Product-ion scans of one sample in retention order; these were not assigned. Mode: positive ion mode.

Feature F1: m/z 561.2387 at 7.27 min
mass_to_charge = np.array([137.0635, 161.1301, 201.1698, 203.1081, 205.1203, 207.1330, 216.0992, 225.0403, 287.3172, 309.3105, 319.2888, 339.1104, 363.2472, 368.1494, 419.2516, 545.3809, 559.3952, 561.2343])
i = np.array([8, 7, 7, 9, 24, 8, 10, 8, 8, 7, 8, 13, 10, 8, 8, 7, 8, 100])

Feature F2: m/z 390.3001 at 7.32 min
mass_to_charge = np.array([121.0276, 250.1777, 252.1319, 261.2050, 262.1752, 262.2119, 278.2102, 280.1996, 290.2122, 302.2090, 343.2188, 351.2100, 372.2853, 373.2881, 375.2982, 385.2259, 388.3097, 390.2963])
i = np.array([12, 26, 14, 100, 55, 39, 13, 13, 16, 23, 18, 16, 19, 21, 16, 13, 15, 72])

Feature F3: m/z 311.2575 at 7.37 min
mass_to_charge = np.array([95.0849, 143.9996, 165.0928, 216.0933, 252.1130, 273.2589, 281.1599, 282.1553, 289.1520, 291.1692, 291.2711, 293.2436, 294.2816, 309.1284, 309.2008, 309.2384, 309.2782, 311.2549])
i = np.array([4, 4, 4, 4, 4, 6, 4, 4, 4, 4, 5, 5, 4, 5, 26, 4, 7, 100])

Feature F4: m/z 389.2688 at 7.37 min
mass_to_charge = np.array([192.9560, 261.1324, 261.2008, 262.1848, 262.2174, 263.1857, 280.7363, 290.2157, 291.1896, 297.1566, 308.1530, 309.2031, 311.2572, 313.2680, 340.1681, 375.2982, 386.3144, 389.2646])
i = np.array([9, 7, 11, 10, 9, 7, 8, 8, 7, 7, 10, 10, 11, 8, 7, 8, 9, 100])

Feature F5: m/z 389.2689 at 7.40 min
mass_to_charge = np.array([122.1051, 149.0238, 201.0879, 230.0872, 262.1798, 265.1520, 271.1618, 277.2192, 293.2514, 302.2297, 305.9175, 311.2633, 343.2180, 343.8267, 344.1959, 369.9503, 387.7496, 389.2659])
i = np.array([7, 7, 13, 8, 11, 8, 8, 9, 8, 8, 9, 8, 7, 8, 9, 7, 9, 100])

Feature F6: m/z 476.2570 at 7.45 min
mass_to_charge = np.array([105.0690, 107.0881, 117.0668, 123.0813, 135.1201, 171.0764, 174.9851, 231.1209, 330.2676, 358.2799, 391.2376, 396.2929, 435.2777, 448.2719, 467.8311, 473.3452, 474.2500, 476.2521])
i = np.array([7, 10, 7, 8, 10, 8, 10, 11, 9, 7, 7, 7, 8, 10, 10, 12, 10, 100])

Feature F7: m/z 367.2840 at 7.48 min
mass_to_charge = np.array([129.0610, 137.0331, 171.1154, 195.1239, 209.2263, 212.1644, 235.1442, 290.7175, 293.2103, 301.1636, 327.1893, 351.2647, 352.3783, 367.2805])
i = np.array([6, 5, 6, 5, 6, 8, 6, 8, 5, 4, 5, 7, 6, 100])

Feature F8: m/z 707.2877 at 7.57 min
mass_to_charge = np.array([109.0641, 173.1025, 187.1141, 193.0464, 205.2211, 237.0758, 277.0751, 301.2050, 355.2838, 378.1840, 426.0930, 528.6895, 561.2373, 670.8186, 677.3295, 703.4943, 705.4637, 707.2817])
i = np.array([5, 5, 4, 18, 5, 11, 7, 4, 4, 6, 4, 5, 4, 4, 5, 6, 5, 100])

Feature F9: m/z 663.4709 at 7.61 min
mass_to_charge = np.array([144.0425, 181.9187, 195.0934, 233.0917, 261.1162, 307.2102, 311.2548, 317.2469, 327.2207, 345.2118, 373.2185, 374.2269, 376.3165, 377.3211, 378.3378, 392.1907, 660.3843, 661.4998])
i = np.array([9, 8, 9, 7, 8, 9, 10, 7, 7, 10, 18, 8, 100, 21, 11, 8, 10, 12])

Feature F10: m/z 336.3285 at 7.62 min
mass_to_charge = np.array([109.0993, 114.0928, 123.1187, 128.1076, 149.1345, 165.1267, 175.1440, 221.2353, 235.2015, 240.2300, 263.2318, 266.2487, 301.2908, 317.2219, 317.7324, 319.2976, 320.3010, 336.3266])
i = np.array([14, 14, 13, 11, 13, 11, 12, 12, 11, 12, 11, 10, 35, 12, 12, 76, 25, 100])

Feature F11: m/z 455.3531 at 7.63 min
mass_to_charge = np.array([131.0023, 133.1055, 163.1217, 164.1134, 173.0918, 194.8625, 271.1893, 289.2059, 308.2476, 308.7479, 309.2482, 309.7529, 311.2945, 326.8076, 327.2158, 376.3124, 453.2947, 455.3493])
i = np.array([9, 7, 9, 14, 7, 7, 9, 9, 100, 92, 24, 10, 6, 7, 9, 8, 12, 29])

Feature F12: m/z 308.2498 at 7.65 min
mass_to_charge = np.array([112.9919, 131.0016, 139.1522, 147.0826, 151.1143, 152.8909, 162.1321, 164.1164, 173.1178, 184.1240, 191.1246, 201.1246, 211.1800, 225.1105, 253.1904, 289.2718, 291.2711, 308.2462])
i = np.array([3, 3, 3, 2, 2, 2, 2, 2, 2, 2, 3, 2, 2, 2, 2, 2, 2, 100])

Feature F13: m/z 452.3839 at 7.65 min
mass_to_charge = np.array([164.1131, 173.1172, 182.1236, 191.1268, 211.1424, 271.1891, 308.2475, 308.7494, 309.2507, 309.7567, 310.2437, 327.2215, 328.2318, 345.2327, 450.3238])
i = np.array([11, 7, 6, 6, 7, 6, 100, 53, 16, 5, 5, 8, 8, 8, 7])

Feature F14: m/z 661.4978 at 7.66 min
mass_to_charge = np.array([186.1306, 271.1960, 327.2181, 328.2211, 345.2312, 347.2369, 371.7823, 372.2412, 373.2247, 374.2310, 375.2198, 376.3166, 377.3231, 391.2348, 434.2374, 597.3618, 659.3827, 661.4918])
i = np.array([7, 13, 31, 12, 40, 9, 7, 7, 100, 28, 14, 81, 17, 12, 8, 7, 7, 14])

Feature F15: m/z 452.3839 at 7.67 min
mass_to_charge = np.array([169.1013, 172.1077, 173.1184, 182.1202, 271.1917, 294.8763, 308.2467, 308.7492, 309.7503, 329.2380, 337.2711, 341.2376, 345.2458, 347.2271, 383.2718, 413.2748, 435.2837, 449.2912])
i = np.array([5, 9, 10, 6, 6, 6, 100, 57, 8, 5, 6, 5, 5, 5, 5, 9, 5, 6])

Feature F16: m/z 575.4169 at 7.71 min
mass_to_charge = np.array([145.0645, 173.1367, 226.9494, 273.1123, 289.2708, 311.2507, 325.2092, 367.6725, 370.1650, 387.2798, 401.7559, 433.2719, 463.2280, 511.3169, 539.0368, 541.2849, 568.2568, 575.4113])
i = np.array([12, 8, 10, 8, 8, 7, 8, 7, 9, 8, 8, 7, 8, 8, 8, 8, 8, 100])

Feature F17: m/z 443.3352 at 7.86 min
mass_to_charge = np.array([138.0930, 145.1037, 157.1007, 196.1513, 201.1258, 238.9133, 266.1836, 284.1496, 303.2062, 349.7271, 387.2791, 393.7968, 403.2329, 409.2524, 411.8044, 414.2960, 441.3215, 443.3343])
i = np.array([6, 11, 6, 6, 10, 7, 9, 9, 6, 6, 6, 6, 7, 6, 8, 8, 7, 100])

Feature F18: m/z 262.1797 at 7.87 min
mass_to_charge = np.array([95.0811, 99.0299, 109.0995, 128.9571, 137.0866, 153.0954, 167.1020, 173.1313, 184.0242, 186.0981, 205.1927, 214.1551, 219.0947, 233.0767, 241.1613, 247.1697, 250.1607, 262.1770])
i = np.array([6, 6, 5, 5, 5, 6, 5, 6, 7, 6, 5, 5, 5, 6, 5, 6, 7, 100])

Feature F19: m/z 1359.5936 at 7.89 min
mass_to_charge = np.array([173.0947, 250.1827, 285.3202, 290.6804, 320.1038, 339.0605, 352.3262, 392.3127, 393.3112, 408.0432, 474.3108, 554.8338, 555.9126, 557.2133, 561.2233, 673.2282, 711.7939, 1359.5791])
i = np.array([8, 6, 7, 6, 6, 7, 7, 7, 9, 6, 7, 7, 6, 6, 9, 7, 7, 100])

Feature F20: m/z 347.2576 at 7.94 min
mass_to_charge = np.array([142.1610, 163.1524, 179.1509, 184.1698, 196.1620, 210.1847, 212.2137, 219.1379, 235.2267, 249.1887, 275.2442, 282.2789, 287.2968, 315.2401, 333.2985, 335.2929, 345.2349, 347.2552])
i = np.array([12, 6, 5, 5, 5, 12, 6, 6, 5, 9, 5, 5, 5, 5, 6, 40, 12, 100])

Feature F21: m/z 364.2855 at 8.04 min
mass_to_charge = np.array([117.0667, 158.9610, 209.9293, 226.9539, 249.1855, 297.1803, 305.1728, 306.2272, 309.3313, 314.0115, 320.2673, 321.2574, 325.2166, 344.2916, 345.2672, 346.2776, 347.2665, 364.2832])
i = np.array([5, 7, 6, 7, 6, 5, 6, 6, 5, 5, 6, 8, 5, 6, 6, 5, 5, 100])

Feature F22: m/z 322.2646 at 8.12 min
mass_to_charge = np.array([112.0249, 130.9983, 161.0768, 166.0915, 171.1179, 180.1272, 189.1306, 191.1052, 207.1156, 222.1177, 227.1049, 251.1372, 267.1977, 300.1831, 303.2832, 304.2925, 320.2316, 322.2615])
i = np.array([11, 9, 7, 11, 12, 7, 9, 9, 8, 10, 7, 10, 7, 14, 18, 8, 9, 100])

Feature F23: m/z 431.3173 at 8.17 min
mass_to_charge = np.array([105.0691, 119.0883, 135.0794, 159.1129, 177.0858, 191.1042, 216.1432, 226.9535, 239.1454, 243.1405, 265.1457, 277.1465, 297.2122, 389.2957, 413.3017, 414.3112, 416.3168, 431.3155])
i = np.array([19, 14, 13, 14, 14, 14, 13, 20, 12, 13, 14, 12, 13, 11, 14, 11, 14, 100])

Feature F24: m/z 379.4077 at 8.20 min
mass_to_charge = np.array([121.0693, 135.1063, 157.1007, 161.1402, 176.0583, 248.1469, 276.0573, 285.1689, 309.3260, 311.2493, 319.1715, 324.1940, 332.3000, 342.2049, 359.2435, 362.3879, 377.3112, 379.4030])
i = np.array([8, 8, 9, 9, 10, 8, 8, 8, 8, 7, 7, 9, 7, 7, 7, 12, 7, 100])

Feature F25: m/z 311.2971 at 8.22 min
mass_to_charge = np.array([95.0867, 109.1020, 116.9009, 164.9264, 180.0016, 238.1507, 239.2365, 267.1290, 268.1742, 270.1105, 291.3590, 293.2791, 294.2778, 295.2995, 300.1623, 309.1364, 309.2401, 311.2935])
i = np.array([2, 2, 2, 2, 2, 2, 3, 2, 2, 2, 2, 3, 2, 2, 3, 7, 2, 100])

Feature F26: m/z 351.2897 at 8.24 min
mass_to_charge = np.array([107.0880, 142.1613, 162.1345, 210.1840, 212.2005, 221.1222, 249.1435, 256.9742, 263.1640, 322.2543, 324.7458, 331.3011, 334.2544, 335.2921, 338.3350, 349.1884, 349.2690, 351.2870])
i = np.array([13, 21, 9, 15, 13, 12, 13, 10, 12, 15, 11, 13, 9, 33, 13, 10, 23, 100])

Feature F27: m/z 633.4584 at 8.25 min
mass_to_charge = np.array([181.0446, 182.0663, 226.9610, 254.1457, 263.1818, 303.2913, 315.2012, 326.2713, 327.2734, 328.2829, 330.2476, 331.1831, 331.7774, 335.2559, 420.7155, 430.9146, 590.2610, 633.4547])
i = np.array([9, 11, 9, 11, 8, 9, 9, 16, 24, 10, 22, 8, 10, 11, 10, 11, 12, 100])

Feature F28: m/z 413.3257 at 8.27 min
mass_to_charge = np.array([107.0834, 217.1035, 224.0324, 239.1350, 239.2366, 313.2189, 316.1918, 368.3330, 373.2462, 375.2946, 376.3192, 376.3731, 377.3244, 383.2755, 393.3119, 397.3150, 411.3082, 413.3233])
i = np.array([2, 1, 1, 1, 1, 1, 1, 1, 1, 2, 17, 1, 5, 1, 1, 2, 2, 100])

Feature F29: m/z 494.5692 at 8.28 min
mass_to_charge = np.array([189.1652, 225.1390, 250.1923, 288.9196, 328.7721, 330.2507, 331.2540, 332.7538, 342.2506, 343.2721, 345.7423, 356.7711, 364.4433, 450.3014, 453.3017, 455.3084, 492.5582, 494.5650])
i = np.array([5, 5, 6, 7, 5, 7, 6, 11, 10, 6, 5, 6, 5, 7, 5, 9, 8, 100])

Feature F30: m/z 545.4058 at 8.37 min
mass_to_charge = np.array([145.0991, 149.0612, 179.1136, 185.0596, 236.1342, 292.1854, 337.2085, 379.4001, 410.7491, 412.2996, 469.2526, 485.8009, 490.2196, 499.2593, 508.2784, 509.3110, 526.1935, 545.3997])
i = np.array([8, 11, 8, 8, 8, 8, 8, 8, 9, 8, 8, 9, 9, 9, 8, 9, 8, 100])

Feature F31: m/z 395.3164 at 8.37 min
mass_to_charge = np.array([186.1360, 201.1669, 215.1463, 237.1629, 243.1278, 249.2767, 269.1858, 315.1554, 325.2662, 336.9929, 347.2488, 348.2620, 375.3053, 376.2992, 389.2441, 393.2022, 393.3123, 395.3132])
i = np.array([8, 6, 7, 7, 6, 6, 8, 6, 8, 9, 12, 6, 9, 7, 7, 7, 9, 100])

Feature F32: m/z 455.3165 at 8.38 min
mass_to_charge = np.array([98.0361, 121.0648, 163.0965, 226.2181, 273.1811, 281.2132, 326.2864, 349.2842, 371.0956, 376.3179, 398.7173, 414.8293, 421.3490, 435.3381, 437.2327, 439.3572, 440.3490, 453.3537])
i = np.array([14, 13, 12, 12, 13, 13, 15, 12, 12, 26, 13, 13, 26, 15, 15, 33, 14, 100])

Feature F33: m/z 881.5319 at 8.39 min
mass_to_charge = np.array([111.0811, 158.9695, 215.1666, 374.2997, 384.2194, 385.2161, 424.9019, 443.0822, 469.2628, 594.2760, 596.3593, 613.2701, 696.4163, 697.4224, 809.4951, 809.5604, 878.5415, 881.5245])
i = np.array([1, 1, 1, 1, 1, 2, 1, 1, 3, 1, 1, 2, 5, 2, 5, 1, 1, 100])

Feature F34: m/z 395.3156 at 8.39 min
mass_to_charge = np.array([109.0619, 179.1907, 193.0995, 195.1711, 199.0719, 221.1753, 225.0848, 247.1662, 257.2039, 269.1888, 323.2875, 347.2494, 351.3028, 353.2256, 375.3056, 392.3047, 393.3004, 395.3105])
i = np.array([7, 9, 7, 6, 6, 9, 7, 7, 8, 7, 7, 13, 8, 8, 6, 7, 14, 100])

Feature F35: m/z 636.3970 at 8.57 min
mass_to_charge = np.array([211.0293, 216.9247, 221.0865, 226.9501, 376.3239, 387.2475, 392.2942, 421.2393, 421.3114, 428.2272, 430.9105, 435.2658, 467.1289, 490.3556, 517.8304, 564.2202, 633.4372, 636.3879])
i = np.array([10, 11, 12, 15, 11, 11, 10, 17, 10, 9, 22, 12, 10, 11, 9, 12, 20, 100])

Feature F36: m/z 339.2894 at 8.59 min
mass_to_charge = np.array([254.2410, 297.1873, 301.2878, 337.1682, 337.2344, 337.2747, 337.3082, 337.3510, 339.2869])
i = np.array([9, 8, 8, 9, 12, 5, 12, 7, 100])

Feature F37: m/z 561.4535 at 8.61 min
mass_to_charge = np.array([104.9487, 135.0854, 187.0686, 209.9843, 249.1166, 249.1480, 288.9196, 290.9383, 317.2116, 353.2906, 458.2080, 482.3460, 483.7721, 503.5021, 523.6720, 558.3788, 559.3804, 561.4489])
i = np.array([1, 2, 2, 1, 1, 1, 4, 1, 2, 1, 1, 2, 2, 1, 1, 2, 12, 100])

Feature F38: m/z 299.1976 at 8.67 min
mass_to_charge = np.array([107.0902, 175.2037, 199.1873, 205.0928, 211.9906, 233.9282, 236.0792, 239.2180, 257.2353, 262.1175, 262.1690, 269.1794, 276.1696, 279.2443, 285.0479, 285.0714, 297.3350, 299.1941])
i = np.array([9, 7, 6, 6, 7, 7, 7, 8, 6, 6, 7, 11, 8, 9, 6, 7, 7, 100])

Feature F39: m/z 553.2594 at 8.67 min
mass_to_charge = np.array([126.0959, 191.1026, 240.1608, 277.1728, 278.1478, 285.2226, 286.1881, 298.7472, 299.1959, 300.2011, 313.6838, 366.2691, 528.1359, 529.2277, 536.4333, 550.2438, 551.3353, 553.2571])
i = np.array([8, 7, 7, 7, 7, 7, 7, 8, 17, 7, 7, 7, 7, 7, 8, 7, 11, 100])

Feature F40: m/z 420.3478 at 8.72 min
mass_to_charge = np.array([122.0566, 169.1941, 227.1439, 230.1987, 248.1999, 249.2039, 264.1942, 278.2067, 290.2083, 291.2091, 319.1888, 339.2822, 340.2876, 351.2992, 402.3361, 403.3340, 418.2622, 420.3438])
i = np.array([8, 7, 7, 7, 8, 28, 12, 13, 23, 7, 7, 28, 24, 8, 12, 8, 7, 100])

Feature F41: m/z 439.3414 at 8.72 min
mass_to_charge = np.array([122.0514, 138.0544, 145.1026, 173.0918, 227.1679, 241.0435, 277.2752, 339.2870, 340.2896, 341.2919, 385.2450, 387.8550, 401.2562, 404.3363, 425.3578, 436.3292, 437.2974, 439.3364])
i = np.array([4, 8, 4, 4, 4, 5, 4, 25, 12, 4, 5, 4, 11, 4, 4, 5, 6, 100])

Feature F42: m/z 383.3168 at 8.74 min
mass_to_charge = np.array([113.0721, 126.0577, 192.7732, 195.1165, 209.1333, 211.1478, 217.1562, 224.1987, 227.1423, 228.1482, 238.2241, 251.1814, 285.2245, 362.2761, 363.3027, 364.3064, 381.3165, 383.3126])
i = np.array([3, 3, 3, 4, 8, 3, 3, 6, 4, 4, 3, 5, 5, 3, 14, 6, 6, 100])

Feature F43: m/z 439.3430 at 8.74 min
mass_to_charge = np.array([102.0550, 138.0541, 145.0677, 179.1800, 195.1348, 209.1224, 233.1734, 255.1872, 275.1679, 325.2800, 336.7768, 339.2800, 376.3199, 421.3112, 424.3233, 437.2997, 437.3318, 439.3365])
i = np.array([2, 2, 3, 2, 3, 3, 3, 2, 2, 3, 3, 11, 3, 4, 2, 5, 3, 100])

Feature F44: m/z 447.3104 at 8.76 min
mass_to_charge = np.array([125.0607, 208.0558, 219.2140, 226.9467, 235.1224, 291.1549, 311.2520, 339.2875, 351.3062, 385.3382, 394.9143, 406.6562, 409.3351, 411.3341, 444.3425, 445.2835, 445.3489, 447.3072])
i = np.array([9, 9, 10, 17, 8, 8, 8, 12, 9, 8, 10, 9, 8, 11, 11, 27, 12, 100])

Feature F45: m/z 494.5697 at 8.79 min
mass_to_charge = np.array([149.0682, 169.0502, 169.1421, 199.1279, 211.0927, 250.0498, 270.3064, 308.2466, 357.1384, 393.2628, 417.3129, 425.3179, 430.9205, 455.2804, 457.3382, 476.0275, 492.3229, 494.5645])
i = np.array([3, 3, 3, 3, 3, 3, 3, 3, 3, 3, 3, 3, 3, 3, 5, 3, 4, 100])

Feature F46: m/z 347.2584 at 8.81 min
mass_to_charge = np.array([109.1020, 132.0009, 148.9735, 152.9816, 166.9808, 207.0263, 229.0434, 230.1230, 232.1503, 281.1026, 289.2732, 305.2697, 308.9564, 327.2845, 328.7892, 344.2316, 345.2651, 347.2541])
i = np.array([3, 2, 2, 2, 4, 2, 2, 2, 2, 2, 2, 3, 2, 4, 3, 3, 13, 100])

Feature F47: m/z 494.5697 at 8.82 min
mass_to_charge = np.array([130.9989, 169.0518, 178.1324, 187.1308, 196.1313, 226.9577, 336.2766, 336.7773, 337.2850, 337.7910, 354.2258, 355.2523, 356.7888, 364.2409, 365.2241, 370.2749, 373.2672, 494.5653])
i = np.array([6, 5, 5, 12, 5, 5, 36, 46, 8, 5, 5, 9, 10, 5, 7, 5, 6, 100])

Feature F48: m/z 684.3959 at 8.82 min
mass_to_charge = np.array([226.9697, 339.2879, 340.2871, 347.2852, 358.2867, 361.2614, 365.2628, 367.2781, 372.2383, 421.2388, 507.9052, 568.3010, 596.3332, 597.3385, 612.4926, 639.3488, 682.4138, 684.3914])
i = np.array([11, 33, 12, 10, 11, 11, 42, 28, 11, 13, 12, 13, 24, 14, 12, 22, 11, 100])

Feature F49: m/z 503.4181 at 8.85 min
mass_to_charge = np.array([219.0492, 222.1385, 317.3015, 339.2827, 343.7698, 344.2686, 344.7614, 345.2635, 345.7667, 346.2609, 346.7650, 348.2686, 373.2212, 389.2390, 390.2499, 465.3287, 470.3642, 501.3730])
i = np.array([11, 10, 11, 18, 17, 13, 10, 100, 59, 24, 18, 21, 12, 12, 12, 12, 12, 11])

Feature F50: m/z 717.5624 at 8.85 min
mass_to_charge = np.array([161.1299, 281.2220, 282.2153, 299.2242, 339.2881, 355.2513, 356.2534, 373.2642, 374.2653, 389.2244, 399.2080, 400.2097, 401.2558, 402.2639, 403.2697, 404.2664, 419.2667, 717.5580])
i = np.array([5, 7, 9, 7, 6, 36, 16, 20, 7, 6, 9, 9, 100, 15, 10, 5, 7, 13])

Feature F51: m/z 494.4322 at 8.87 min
mass_to_charge = np.array([178.1299, 187.1348, 196.1416, 336.2788, 336.7793, 337.2832, 337.7798, 355.2516])
i = np.array([12, 18, 6, 100, 50, 11, 5, 8])

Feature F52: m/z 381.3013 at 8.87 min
mass_to_charge = np.array([104.9161, 149.1343, 187.1260, 227.1384, 231.0515, 239.1351, 264.2714, 313.0394, 328.2960, 336.7778, 339.2860, 362.3060, 363.3155, 364.3237, 365.3241, 379.2593, 379.3939, 381.2982])
i = np.array([6, 7, 7, 5, 6, 5, 5, 7, 8, 5, 8, 6, 10, 6, 6, 4, 8, 100])

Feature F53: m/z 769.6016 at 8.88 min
mass_to_charge = np.array([109.0704, 187.0742, 254.1842, 298.0564, 312.0999, 339.2880, 340.2886, 413.2301, 451.3106, 453.2990, 454.2969, 454.3295, 455.3143, 458.3424, 517.2975, 627.2745, 765.4686, 767.5876])
i = np.array([8, 8, 8, 8, 8, 100, 27, 8, 9, 32, 11, 10, 17, 8, 9, 9, 8, 11])

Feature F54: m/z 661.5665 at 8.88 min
mass_to_charge = np.array([317.3067, 339.2858, 340.2879, 341.2943, 342.3011, 345.2669, 345.7640, 346.2635, 346.7642, 347.2572, 347.7612, 348.2563, 379.2230, 465.2694, 503.4147, 503.9142, 504.4117, 504.9130])
i = np.array([21, 33, 66, 53, 17, 100, 38, 88, 15, 26, 21, 15, 16, 20, 24, 34, 43, 27])

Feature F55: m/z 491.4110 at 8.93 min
mass_to_charge = np.array([166.0787, 184.0564, 187.1338, 196.1400, 224.1632, 243.2829, 261.0036, 307.1578, 336.2777, 336.7803, 339.2141, 351.0233, 359.2183, 380.1563, 410.3349, 453.3552, 473.3788, 491.4053])
i = np.array([7, 6, 8, 6, 7, 6, 7, 7, 20, 7, 6, 7, 7, 10, 7, 6, 7, 100])

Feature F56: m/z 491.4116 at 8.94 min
mass_to_charge = np.array([154.0915, 277.1923, 309.1876, 325.9194, 336.2768, 336.7777, 357.1651, 363.7210, 409.3279, 410.3359, 452.3088, 453.2936, 469.3340, 475.3812, 489.2452, 489.3487, 489.8096, 491.4060])
i = np.array([2, 2, 2, 2, 5, 3, 2, 2, 3, 3, 2, 3, 3, 2, 2, 3, 2, 100])

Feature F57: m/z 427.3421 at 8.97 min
mass_to_charge = np.array([123.0413, 165.0899, 173.0995, 174.0960, 183.1242, 199.1392, 226.9505, 255.2444, 259.2049, 268.2327, 277.1060, 287.2087, 351.2813, 375.7140, 381.2821, 409.3451, 425.3260, 427.3391])
i = np.array([9, 13, 9, 7, 8, 7, 13, 10, 8, 7, 7, 16, 8, 9, 8, 7, 9, 100])

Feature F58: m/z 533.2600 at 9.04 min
mass_to_charge = np.array([119.0823, 349.2506, 365.3134, 401.2843, 421.3024, 448.2379, 459.2578, 471.2658, 496.8340, 500.2213, 500.2692, 501.2277, 505.2681, 515.2452, 516.2529, 530.3533, 530.3820, 533.2552])
i = np.array([8, 9, 8, 10, 10, 8, 10, 9, 10, 20, 8, 9, 17, 39, 16, 9, 9, 100])

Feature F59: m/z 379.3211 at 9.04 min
mass_to_charge = np.array([109.0973, 156.1416, 156.9933, 158.9696, 167.0857, 179.1163, 182.1066, 195.1149, 209.1342, 212.1876, 227.1500, 279.1975, 349.2841, 363.1901, 363.3026, 364.3069, 377.3096, 379.3176])
i = np.array([5, 5, 5, 5, 5, 6, 5, 9, 9, 5, 7, 6, 5, 5, 20, 6, 9, 100])

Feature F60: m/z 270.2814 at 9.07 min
mass_to_charge = np.array([113.0681, 137.0658, 155.0023, 185.0055, 185.8321, 189.9993, 191.0091, 200.0338, 212.9567, 215.0414, 229.2126, 233.8582, 237.1477, 241.0778, 241.8417, 267.1717, 270.2783])
i = np.array([8, 9, 7, 11, 6, 6, 9, 6, 6, 7, 4, 10, 7, 6, 5, 7, 100])

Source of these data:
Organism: Cyanobacteria
Mass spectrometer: maXis
Preparation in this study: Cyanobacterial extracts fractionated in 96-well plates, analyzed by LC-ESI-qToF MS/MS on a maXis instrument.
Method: LC-ESI-qToF MS/MS, maXis
Data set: Cyanobacteria
Accession: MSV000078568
